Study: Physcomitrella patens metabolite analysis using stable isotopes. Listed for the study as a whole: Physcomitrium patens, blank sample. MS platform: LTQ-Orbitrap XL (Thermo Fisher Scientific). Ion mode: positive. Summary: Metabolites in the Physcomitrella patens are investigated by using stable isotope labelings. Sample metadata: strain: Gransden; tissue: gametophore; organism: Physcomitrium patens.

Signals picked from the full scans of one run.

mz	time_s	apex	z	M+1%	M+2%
339.334	911	6.6e4	1	20	-
235.180	911	6.0e4	-	-	-
339.337	911	5.1e4	1	30	-
339.345	911	5.1e4	-	-	-
170.666	911	4.8e4	-	-	-
154.123	911	4.3e4	-	-	-
740.612	911	3.0e4	-	-	-
188.632	911	2.8e4	-	-	-
197.695	911	2.8e4	-	-	-
188.624	911	2.6e4	-	-	-
656.239	911	2.5e4	-	-	-
188.620	911	2.4e4	-	-	-
188.636	911	2.1e4	-	-	-
188.616	911	2.0e4	-	-	-
188.643	911	2.0e4	-	-	-
578.662	911	1.9e4	-	-	-
182.165	911	1.9e4	-	-	-
339.229	911	1.8e4	-	-	-
188.611	911	1.8e4	-	-	-
339.360	911	1.8e4	-	-	-
330.209	911	1.7e4	-	-	-
578.547	911	1.6e4	-	-	-
339.406	911	1.6e4	-	-	-
339.410	911	1.6e4	-	-	-
134.109	911	1.4e4	-	-	-
140.623	911	1.3e4	-	-	-
170.167	913	1.3e5	2	19	-
170.151	913	1.0e5	2	21	-
375.092	913	8.5e4	1	9	-
170.143	913	6.4e4	2	34	-
170.134	913	6.3e4	-	-	-
170.142	913	5.4e4	-	-	-
170.184	913	5.4e4	-	-	-
170.177	913	4.3e4	2	23	-
170.133	913	3.9e4	-	-	-
170.190	913	3.8e4	-	-	-
170.195	913	3.7e4	-	-	-
170.665	913	3.4e4	-	-	-
170.198	913	3.1e4	-	-	-
578.615	913	2.9e4	-	-	-
